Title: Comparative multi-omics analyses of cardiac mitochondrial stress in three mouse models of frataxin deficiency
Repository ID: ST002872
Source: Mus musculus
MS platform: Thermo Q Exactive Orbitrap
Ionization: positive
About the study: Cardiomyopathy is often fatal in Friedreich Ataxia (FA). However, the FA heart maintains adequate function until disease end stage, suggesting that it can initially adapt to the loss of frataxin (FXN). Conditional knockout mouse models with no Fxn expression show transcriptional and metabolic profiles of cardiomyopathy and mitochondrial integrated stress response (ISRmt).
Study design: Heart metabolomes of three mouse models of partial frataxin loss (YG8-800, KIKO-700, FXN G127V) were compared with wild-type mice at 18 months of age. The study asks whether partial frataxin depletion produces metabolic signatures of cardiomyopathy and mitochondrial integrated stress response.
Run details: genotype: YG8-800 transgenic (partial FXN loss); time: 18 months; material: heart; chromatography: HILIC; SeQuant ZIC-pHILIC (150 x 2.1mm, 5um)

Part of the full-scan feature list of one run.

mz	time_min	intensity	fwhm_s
211.119	18.91	8.6e4	27
169.097	18.91	7.3e4	26
229.093	18.91	7.3e4	25
217.093	18.91	6.8e4	24
208.083	18.91	6.7e4	30
168.088	18.91	6.5e4	26
174.076	18.91	5.9e4	33
137.046	18.91	5.8e4	26
183.037	18.91	5.7e4	22
180.038	18.91	5.6e4	26
160.108	18.91	5.1e4	29
146.045	18.91	4.4e4	23
227.077	18.91	4.0e4	11
134.056	18.93	5.9e4	26
76.039	18.95	2.2e5	21
134.045	18.95	8.7e4	21
259.190	18.95	5.7e4	63
136.056	18.95	5.3e4	31
91.050	18.98	3.3e5	22
125.032	18.98	1.7e5	25
149.056	18.98	1.6e5	22
116.045	18.98	1.3e5	26
141.027	18.98	1.3e5	25
88.039	18.98	1.2e5	22
182.053	18.98	1.1e5	26
146.081	18.98	1.0e5	26
120.065	18.98	1.0e5	31
160.060	18.98	8.8e4	26
181.058	18.98	7.8e4	25
217.069	18.98	6.7e4	31
156.038	18.98	6.3e4	26
121.061	18.98	5.5e4	20
89.034	18.98	5.5e4	25
92.034	18.98	5.4e4	12
238.093	18.98	5.1e4	22
171.138	18.98	4.6e4	26
160.097	18.98	4.3e4	37
179.042	18.98	4.2e4	20
84.056	19.00	4.3e5	22
139.050	19.00	2.2e5	33
85.040	19.00	2.1e5	22
95.060	19.00	2.0e5	22
124.039	19.00	1.5e5	57
88.076	19.00	1.3e5	22
159.157	19.00	1.2e5	64
138.102	19.00	9.1e4	33
97.040	19.00	9.0e4	22
99.075	19.00	8.8e4	31
164.093	19.00	8.5e4	31
127.098	19.00	6.9e4	26
141.102	19.00	6.3e4	26
165.066	19.00	6.3e4	33
140.071	19.00	6.1e4	25
89.060	19.00	5.2e4	56
173.021	19.00	5.0e4	34
107.060	19.00	4.9e4	31
136.067	19.00	4.4e4	12
155.107	19.00	4.1e4	34
758.221	19.00	3.9e4	19
82.052	19.02	1.3e5	25
101.060	19.02	6.3e4	24
173.006	19.02	5.3e4	20
168.050	19.02	4.6e4	28
182.009	19.02	3.9e4	66
181.163	19.02	3.8e4	10
139.112	19.02	3.7e4	14
119.081	19.04	3.9e5	24
115.075	19.04	8.8e4	22
164.056	19.04	4.6e4	27
166.097	19.06	2.3e5	33
164.082	19.06	2.2e5	33
193.108	19.06	1.7e5	33
191.093	19.06	1.6e5	33
148.087	19.06	1.2e5	26
178.097	19.06	8.7e4	27
220.119	19.06	8.6e4	27
205.108	19.06	8.3e4	25
234.098	19.06	6.6e4	31
210.048	19.06	5.9e4	24
224.078	19.06	4.7e4	10
125.060	19.06	4.3e4	19
121.076	19.06	4.1e4	11
113.090	19.06	3.9e4	21
121.038	19.06	3.9e4	14
99.079	19.08	2.4e5	14
84.081	19.08	3.8e4	14
97.076	19.10	4.1e5	22
110.071	19.10	3.3e5	33
151.098	19.10	2.8e5	33
101.034	19.10	1.9e5	22
194.104	19.10	1.8e5	27
206.103	19.10	1.3e5	33
192.088	19.10	9.5e4	33
190.108	19.10	9.4e4	25
96.055	19.10	7.6e4	29
127.069	19.10	6.9e4	29
147.113	19.10	6.2e4	22
117.077	19.10	5.7e4	26
114.102	19.10	5.7e4	10
186.124	19.10	5.5e4	25
205.069	19.10	5.3e4	21
189.077	19.10	4.4e4	11
191.054	19.10	4.3e4	7
226.130	19.10	4.0e4	12
348.070	19.12	4.3e5	26
116.070	19.12	3.4e5	33
136.087	19.12	3.2e5	31
102.091	19.12	2.6e5	22
136.022	19.12	2.6e5	60
104.992	19.12	2.0e5	22
100.063	19.12	2.0e5	14
149.023	19.12	1.7e5	57
129.091	19.12	1.4e5	26
163.098	19.12	1.4e5	33
143.107	19.12	1.3e5	22
128.143	19.12	1.1e5	60
113.082	19.12	1.0e5	25
98.060	19.12	1.0e5	22
142.050	19.12	9.9e4	33
111.092	19.12	9.7e4	26
167.081	19.12	9.4e4	33
248.078	19.12	9.0e4	22
175.098	19.12	8.9e4	31
161.082	19.12	8.8e4	33
178.109	19.12	8.6e4	31
218.103	19.12	7.9e4	26
150.102	19.12	7.9e4	26
168.113	19.12	7.5e4	26
165.113	19.12	7.4e4	27
109.076	19.12	6.5e4	26
122.060	19.12	6.4e4	26
266.088	19.12	6.1e4	26
235.080	19.12	6.1e4	33
151.087	19.12	6.0e4	33
93.021	19.12	5.7e4	21
155.045	19.12	5.2e4	27
232.119	19.12	4.8e4	14
178.144	19.12	4.7e4	63
282.083	19.12	4.6e4	24
129.054	19.12	4.4e4	19
205.029	19.14	3.4e5	15
86.060	19.14	2.2e5	22
162.112	19.14	1.8e5	5
145.007	19.14	1.2e5	12
199.169	19.14	1.1e5	57
370.052	19.14	9.2e4	17
113.060	19.14	7.9e4	22
142.086	19.14	6.9e4	26
204.123	19.14	6.6e4	24
125.096	19.14	5.9e4	25
157.122	19.14	5.4e4	24
177.113	19.14	5.3e4	25
195.124	19.14	5.1e4	20
267.172	19.14	4.8e4	15
203.093	19.14	4.7e4	10
140.995	19.14	4.3e4	16
536.165	19.14	4.0e4	9
163.018	19.16	3.6e5	14
128.070	19.16	2.2e5	26
107.070	19.16	1.3e5	276
141.091	19.16	1.1e5	21
128.107	19.16	9.8e4	64
144.102	19.16	8.7e4	22
160.133	19.16	8.2e4	10
308.090	19.16	7.4e4	26
127.075	19.16	7.2e4	22
264.072	19.16	5.5e4	19
156.066	19.16	4.7e4	33
157.086	19.16	4.7e4	21
126.091	19.16	4.4e4	19
